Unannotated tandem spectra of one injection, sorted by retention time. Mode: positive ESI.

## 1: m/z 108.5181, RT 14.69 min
82.018:49 86.008:216 87.005:720 88.003:65 88.023:40 90.953:44 93.014:48 95.015:58 96.010:999 98.014:522 99.014:71 104.037:137 105.017:111 106.014:69

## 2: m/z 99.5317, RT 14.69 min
74.937:20 77.998:26 87.005:284 88.004:175 88.024:88 89.003:53 91.008:26 92.948:51 93.002:28 95.986:26 96.010:336 96.061:29 97.010:999 98.010:73

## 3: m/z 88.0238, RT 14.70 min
86.026:999

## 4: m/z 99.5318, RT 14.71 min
77.985:36 87.005:818 88.004:217 88.023:254 89.004:35 90.948:71 94.947:36 96.010:623 96.989:33 97.011:999 97.027:221 98.008:198

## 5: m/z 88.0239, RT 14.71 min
78.001:676 86.001:999

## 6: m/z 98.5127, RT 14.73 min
78.000:66 78.102:22 86.008:70 87.004:999 88.010:23 88.023:48 90.951:23 92.942:20 95.011:37 95.030:53 96.010:824 97.010:75

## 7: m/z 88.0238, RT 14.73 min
77.999:407 86.006:999

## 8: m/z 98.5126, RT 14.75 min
78.000:56 80.107:20 82.998:16 86.006:71 87.005:785 88.008:39 88.024:21 88.952:15 89.014:19 90.948:73 95.012:65 96.010:999 96.073:16 97.008:62

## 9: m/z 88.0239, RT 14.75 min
78.000:212 82.947:130 86.009:999 86.030:47 86.081:110

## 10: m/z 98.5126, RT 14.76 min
78.000:93 81.993:12 85.936:19 86.007:77 87.005:999 87.030:19 88.003:17 88.109:15 90.008:15 90.948:77 92.879:19 95.011:50 96.009:942 97.010:46

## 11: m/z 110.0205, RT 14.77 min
78.000:57 86.008:58 87.005:999 88.007:27 95.012:83 96.010:931 97.011:48 98.016:72 99.014:229 99.948:28 105.015:115 106.015:44 108.018:41 110.020:140

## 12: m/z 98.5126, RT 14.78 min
78.000:60 86.006:32 87.005:999 87.078:23 88.001:37 88.952:13 90.949:96 95.012:31 96.010:635 97.009:25

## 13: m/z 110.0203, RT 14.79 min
78.000:81 79.022:20 86.007:61 87.005:999 88.006:44 90.951:19 95.013:41 96.010:871 97.011:34 98.014:73 99.014:295 105.014:100 106.015:44 110.021:108

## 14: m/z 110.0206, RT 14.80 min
78.000:63 86.008:72 87.005:999 88.004:23 90.948:27 95.012:44 96.010:782 97.010:77 98.015:60 99.013:194 105.016:108 106.015:52 108.019:23 110.020:116

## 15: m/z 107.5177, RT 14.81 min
77.002:155 79.001:132 86.007:589 92.020:186 94.008:116 95.014:999 95.940:58 96.011:81 104.016:112 104.039:74

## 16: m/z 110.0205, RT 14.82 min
77.999:88 86.007:57 87.005:999 88.005:19 90.949:25 95.013:34 96.010:769 97.010:44 98.014:59 99.014:230 99.950:27 105.015:126 108.017:28 110.021:179

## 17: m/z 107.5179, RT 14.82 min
86.007:926 87.007:236 89.939:245 95.015:999 97.009:173

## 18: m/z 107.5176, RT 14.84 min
85.007:77 86.008:999 95.012:342 96.008:211 97.010:144 97.954:135 98.015:207 104.038:108

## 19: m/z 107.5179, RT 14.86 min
86.005:473 86.082:150 88.010:197 88.954:197 94.006:191 94.977:161 95.011:999 96.010:144 96.987:138 103.861:72 104.040:245

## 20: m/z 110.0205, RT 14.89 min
78.000:76 86.007:116 87.004:999 90.949:33 95.011:34 96.010:884 97.009:62 98.014:81 99.014:346 99.948:26 100.017:20 105.016:131 108.018:24 110.021:179

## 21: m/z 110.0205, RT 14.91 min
77.999:63 86.007:74 87.005:999 90.946:14 95.013:73 96.010:808 97.013:29 98.013:28 99.014:232 99.947:15 105.015:101 106.016:28 108.019:41 110.021:157

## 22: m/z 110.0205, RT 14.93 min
78.000:74 86.007:65 87.005:999 88.024:23 90.948:20 95.013:65 96.010:913 97.011:20 98.017:33 99.014:258 99.948:21 105.015:69 106.015:31 110.020:150

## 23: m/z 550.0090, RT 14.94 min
115.960:127 133.970:247 151.981:60 247.935:49 321.932:51 419.224:36 461.754:41 469.953:35 470.993:36 525.997:46 526.991:999 527.493:229 528.008:57 538.504:170

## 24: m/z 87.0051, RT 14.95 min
76.931:80 84.964:224 87.005:999

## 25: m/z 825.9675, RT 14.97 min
95.010:73 263.900:88 281.912:67 355.906:108 469.925:209 581.935:178 583.922:65 693.956:214 695.962:67 716.599:61 729.233:69 735.573:67 757.623:65 825.972:999

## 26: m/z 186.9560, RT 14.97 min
90.947:191 117.979:225 118.945:191 128.954:183 136.951:216 143.958:150 144.927:158 145.931:250 153.951:196 159.964:133 161.976:171 163.941:916 181.952:999 184.968:158

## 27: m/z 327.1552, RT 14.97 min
147.049:114 173.063:120 180.887:136 208.881:123 213.056:224 227.074:162 239.070:140 255.059:198 256.909:123 263.905:467 264.868:146 282.882:149 285.120:126 327.159:999

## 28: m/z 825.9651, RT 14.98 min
186.924:85 263.902:190 265.899:77 337.894:78 358.927:75 469.923:94 561.924:91 565.946:73 579.943:69 581.931:278 693.948:205 694.946:132 725.271:71 825.969:999

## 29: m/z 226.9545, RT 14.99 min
90.949:367 116.973:331 136.955:548 140.972:325 141.069:319 158.070:373 163.941:993 181.950:945 184.963:445 186.954:999 187.038:373 204.969:481 213.057:385 224.922:337

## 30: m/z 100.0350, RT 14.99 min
79.019:57 81.939:36 82.947:19 86.975:46 87.005:999 87.099:22 88.006:57 88.024:23 88.091:12 90.949:233 91.944:15 96.010:766 97.010:93

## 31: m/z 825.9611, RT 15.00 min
254.977:61 263.903:222 337.899:97 339.893:53 355.911:82 357.906:61 447.914:49 449.915:54 451.969:57 581.935:108 583.928:48 693.946:118 822.014:66 825.968:999

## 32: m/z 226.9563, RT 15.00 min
112.978:175 114.971:151 115.052:138 128.952:203 131.049:135 145.930:332 146.958:178 159.969:197 163.940:642 168.923:159 181.951:999 186.957:472 202.979:159 204.974:251

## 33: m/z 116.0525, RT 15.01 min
74.938:69 78.997:49 90.948:999 91.950:65 92.998:59 97.007:47 97.968:51 100.004:40 100.943:230 108.959:257 113.962:336

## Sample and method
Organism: Citrus sinensis
Acquired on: maXis 4G
Preparation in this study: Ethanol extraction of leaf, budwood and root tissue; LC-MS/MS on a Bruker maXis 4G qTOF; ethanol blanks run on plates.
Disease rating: 5
Material: Budwood
Strain: Valencia scion
Setting: orchard grove
Extract: ethanol
Genotype: rootstock Swingle
Project: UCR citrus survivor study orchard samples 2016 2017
